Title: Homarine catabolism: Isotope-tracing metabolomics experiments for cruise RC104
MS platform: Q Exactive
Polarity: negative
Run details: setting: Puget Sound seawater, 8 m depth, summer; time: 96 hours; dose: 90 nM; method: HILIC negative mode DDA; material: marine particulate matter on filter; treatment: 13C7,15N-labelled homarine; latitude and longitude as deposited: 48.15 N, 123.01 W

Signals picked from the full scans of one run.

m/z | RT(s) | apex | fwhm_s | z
174.0775 | 1217 | 1.8e4 | 56 | -
125.0708 | 1217 | 1.8e4 | 55 | -
182.0562 | 1217 | 1.6e4 | 23 | -
80.0241 | 1217 | 1.3e4 | 16 | -
174.9734 | 1218 | 3.0e4 | 169 | -
155.9993 | 1219 | 2.6e4 | 24 | -
136.9484 | 1219 | 2.6e4 | 59 | -
85.0393 | 1219 | 1.6e4 | 18 | -
61.1149 | 1220 | 9.2e4 | 8 | -
212.8740 | 1220 | 4.6e4 | 8 | -
214.9330 | 1220 | 3.7e4 | 94 | -
262.9012 | 1220 | 2.4e4 | 42 | -
293.1756 | 1222 | 1.5e4 | 9 | -
90.0084 | 1223 | 9.4e4 | 14 | -
161.0822 | 1223 | 3.3e4 | 18 | -
149.0345 | 1223 | 2.3e4 | 46 | -
158.0713 | 1223 | 2.2e4 | 33 | -
115.0289 | 1223 | 2.2e4 | 22 | -
203.0568 | 1223 | 2.2e4 | 32 | -
168.0404 | 1223 | 1.9e4 | 18 | -
122.0711 | 1223 | 1.8e4 | 77 | -
215.0820 | 1223 | 1.6e4 | 92 | -
147.0553 | 1223 | 1.6e4 | 22 | -
135.0381 | 1223 | 1.5e4 | 9 | -
90.9646 | 1223 | 1.4e4 | 26 | -
126.0184 | 1223 | 1.4e4 | 9 | -
237.1238 | 1224 | 1.6e4 | 12 | -
121.0282 | 1227 | 3.3e4 | 14 | -
212.1321 | 1227 | 2.8e4 | 18 | -
171.1381 | 1227 | 1.6e4 | 88 | -
165.0184 | 1227 | 1.5e4 | 22 | -
61.0166 | 1228 | 8.5e4 | 7 | -
212.2384 | 1228 | 2.1e4 | 11 | -
338.8956 | 1228 | 1.3e4 | 34 | -
92.9742 | 1230 | 1.7e4 | 81 | -
62.9992 | 1230 | 1.6e4 | 44 | -
61.0008 | 1231 | 1.1e5 | 9 | -
232.9237 | 1231 | 2.0e4 | 27 | -
304.8860 | 1231 | 1.7e4 | 9 | -
122.0234 | 1231 | 1.4e4 | 54 | -
227.0572 | 1231 | 1.4e4 | 44 | -
73.0155 | 1232 | 1.3e4 | 15 | -
208.9491 | 1234 | 4.2e4 | 130 | -
212.1305 | 1234 | 3.4e4 | 22 | -
187.9299 | 1234 | 1.6e4 | 28 | -
211.0663 | 1234 | 1.3e4 | 7 | -
136.9388 | 1235 | 2.2e4 | 19 | -
98.9545 | 1235 | 1.4e4 | 12 | -
172.0506 | 1235 | 1.3e4 | 11 | -
158.0349 | 1236 | 2.5e4 | 10 | -
107.0366 | 1236 | 2.3e4 | 25 | -
228.0883 | 1236 | 1.8e4 | 53 | -
180.0769 | 1236 | 1.6e4 | 41 | -
275.8910 | 1236 | 1.5e4 | 31 | -
61.0265 | 1236 | 1.3e4 | 17 | -
123.0380 | 1236 | 1.3e4 | 59 | -
131.9967 | 1236 | 1.3e4 | 46 | -
61.0360 | 1237 | 3.0e4 | 31 | -
356.8937 | 1239 | 1.6e4 | 75 | -
79.0288 | 1239 | 1.3e4 | 62 | -
61.0037 | 1239 | 1.3e4 | 43 | -
61.1149 | 1240 | 8.4e4 | 21 | -
139.0501 | 1240 | 5.6e4 | 45 | -
203.0929 | 1240 | 2.6e4 | 19 | -
282.8975 | 1240 | 2.2e4 | 20 | -
272.4006 | 1240 | 1.7e4 | 13 | -
61.0134 | 1240 | 1.7e4 | 22 | -
219.0881 | 1240 | 1.6e4 | 16 | -
207.0882 | 1240 | 1.3e4 | 18 | -
121.0282 | 1241 | 3.4e4 | 19 | -
203.9281 | 1241 | 2.6e4 | 10 | -
176.0456 | 1241 | 1.9e4 | 104 | -
212.0176 | 1242 | 3.4e4 | 35 | -
61.0044 | 1244 | 1.5e4 | 22 | -
61.0169 | 1246 | 1.0e5 | 21 | -
130.0398 | 1246 | 9.5e4 | 8 | -
94.0033 | 1246 | 2.8e4 | 17 | -
118.0033 | 1246 | 2.2e4 | 12 | -
117.0445 | 1246 | 2.1e4 | 19 | -
176.0819 | 1246 | 1.7e4 | 20 | -
172.9693 | 1246 | 1.7e4 | 22 | -
97.0030 | 1246 | 1.4e4 | 16 | -
61.1149 | 1248 | 8.3e4 | 13 | -
111.0187 | 1248 | 7.4e4 | 55 | -
211.2790 | 1248 | 3.8e4 | 17 | -
207.9523 | 1248 | 3.8e4 | 90 | -
258.9439 | 1248 | 1.8e4 | 69 | -
265.9096 | 1248 | 1.8e4 | 12 | -
164.0648 | 1248 | 1.7e4 | 15 | -
93.0444 | 1248 | 1.5e4 | 13 | -
254.9124 | 1248 | 1.5e4 | 23 | -
242.9214 | 1248 | 1.4e4 | 9 | -
164.0567 | 1248 | 1.3e4 | 13 | -
143.0352 | 1248 | 1.3e4 | 15 | -
150.9583 | 1249 | 5.2e4 | 148 | -
212.2381 | 1249 | 2.7e4 | 19 | -
168.0768 | 1249 | 1.9e4 | 23 | -
157.0106 | 1249 | 1.5e4 | 23 | -
273.9248 | 1249 | 1.3e4 | 24 | -
271.9003 | 1249 | 1.3e4 | 27 | -
212.1227 | 1250 | 1.8e4 | 69 | -
93.0274 | 1250 | 1.4e4 | 9 | -
166.0533 | 1251 | 4.1e4 | 44 | -
220.9159 | 1251 | 2.1e4 | 33 | -
210.0776 | 1251 | 1.8e4 | 26 | -
149.0538 | 1251 | 1.8e4 | 38 | -
122.0235 | 1251 | 1.6e4 | 23 | -
203.0569 | 1251 | 1.3e4 | 13 | -
150.0661 | 1253 | 1.1e5 | 46 | -
158.0461 | 1253 | 2.0e4 | 28 | -
137.0538 | 1253 | 1.5e4 | 67 | -
126.0184 | 1253 | 1.4e4 | 10 | -
115.0288 | 1254 | 2.1e4 | 17 | -
232.0834 | 1254 | 1.7e4 | 9 | -
72.0078 | 1254 | 1.7e4 | 49 | -
217.0723 | 1254 | 1.5e4 | 32 | -
147.0552 | 1254 | 1.5e4 | 16 | -
200.9529 | 1255 | 1.6e4 | 48 | -
212.0184 | 1256 | 3.3e4 | 13 | -
159.0301 | 1256 | 1.6e4 | 37 | -
275.9075 | 1256 | 1.4e4 | 13 | -
92.9742 | 1256 | 1.3e4 | 36 | -
121.0281 | 1258 | 3.0e4 | 9 | -
156.9384 | 1258 | 2.0e4 | 55 | -
274.9216 | 1258 | 1.9e4 | 119 | -
212.1311 | 1259 | 3.1e4 | 35 | -
96.9834 | 1259 | 1.4e4 | 26 | -
61.0171 | 1261 | 5.8e4 | 13 | -
316.9011 | 1262 | 1.6e4 | 99 | -
121.0282 | 1263 | 4.5e4 | 13 | -
245.9133 | 1263 | 2.1e4 | 45 | -
166.9514 | 1263 | 1.5e4 | 17 | -
242.9214 | 1263 | 1.3e4 | 24 | -
211.2788 | 1264 | 4.0e4 | 18 | -
256.9462 | 1265 | 3.9e4 | 332 | -
126.0184 | 1265 | 1.4e4 | 15 | -
232.9237 | 1266 | 1.9e4 | 24 | -
220.9158 | 1266 | 1.8e4 | 57 | -
235.1208 | 1268 | 1.8e4 | 72 | -
72.9918 | 1268 | 1.3e4 | 10 | -
212.2360 | 1271 | 3.7e4 | 12 | -
273.9248 | 1271 | 2.2e4 | 13 | -
356.8937 | 1271 | 1.7e4 | 28 | -
157.0106 | 1271 | 1.3e4 | 14 | -
212.0166 | 1272 | 3.4e4 | 38 | -
122.9663 | 1272 | 1.7e4 | 111 | -
265.9095 | 1273 | 1.5e4 | 17 | -
61.0028 | 1274 | 1.7e4 | 15 | -
91.0387 | 1274 | 1.5e4 | 59 | -
124.0391 | 1274 | 1.4e4 | 13 | -
61.0013 | 1276 | 2.2e4 | 19 | -
164.0567 | 1276 | 1.6e4 | 6 | -
256.8901 | 1278 | 2.1e4 | 29 | -
157.0107 | 1278 | 2.1e4 | 10 | -
257.9470 | 1278 | 1.7e4 | 181 | -
264.9102 | 1278 | 1.3e4 | 6 | -
127.0136 | 1282 | 1.6e4 | 41 | -
88.0390 | 1283 | 8.9e4 | 450 | -
121.0282 | 1283 | 3.7e4 | 31 | -
304.8861 | 1283 | 1.6e4 | 43 | -
258.9106 | 1283 | 1.4e4 | 11 | -
212.2360 | 1286 | 3.3e4 | 10 | -
124.0140 | 1286 | 1.6e4 | 27 | -
119.0349 | 1287 | 1.4e4 | 20 | -
198.9553 | 1288 | 3.6e4 | 110 | -
226.0727 | 1288 | 1.3e4 | 12 | -
183.0667 | 1290 | 2.2e4 | 20 | -
169.0509 | 1290 | 1.7e4 | 25 | -
157.0107 | 1290 | 1.6e4 | 15 | -
99.0074 | 1290 | 1.3e4 | 13 | -
264.9426 | 1291 | 1.8e4 | 96 | -
139.0613 | 1291 | 1.3e4 | 21 | -
182.0562 | 1292 | 1.5e4 | 20 | -
120.0190 | 1294 | 4.5e4 | 8 | -
112.0503 | 1294 | 1.9e4 | 39 | -
147.0552 | 1294 | 1.9e4 | 15 | -
199.0619 | 1294 | 1.9e4 | 17 | -
143.0350 | 1294 | 1.8e4 | 23 | -
155.0352 | 1294 | 1.8e4 | 18 | -
121.0588 | 1294 | 1.4e4 | 23 | -
118.0034 | 1294 | 1.3e4 | 43 | -
156.9073 | 1295 | 2.4e4 | 50 | -
203.0568 | 1295 | 1.7e4 | 45 | -
76.9967 | 1295 | 1.5e4 | 15 | -
316.9011 | 1297 | 1.3e4 | 28 | -
61.0361 | 1299 | 3.7e4 | 37 | -
212.0179 | 1299 | 3.0e4 | 9 | -
254.9125 | 1299 | 1.7e4 | 20 | -
275.8909 | 1299 | 1.7e4 | 32 | -
141.0002 | 1300 | 6.8e4 | 40 | -
274.9216 | 1301 | 1.8e4 | 73 | -
261.9126 | 1301 | 1.8e4 | 21 | -
338.8956 | 1302 | 1.4e4 | 24 | -
136.9388 | 1307 | 3.9e4 | 8 | -
199.1695 | 1308 | 1.6e4 | 40 | -
157.0101 | 1308 | 1.6e4 | 16 | -
160.9483 | 1308 | 1.6e4 | 14 | -
180.0404 | 1308 | 1.5e4 | 39 | -
148.0616 | 1308 | 1.5e4 | 16 | -
243.0995 | 1308 | 1.4e4 | 40 | -
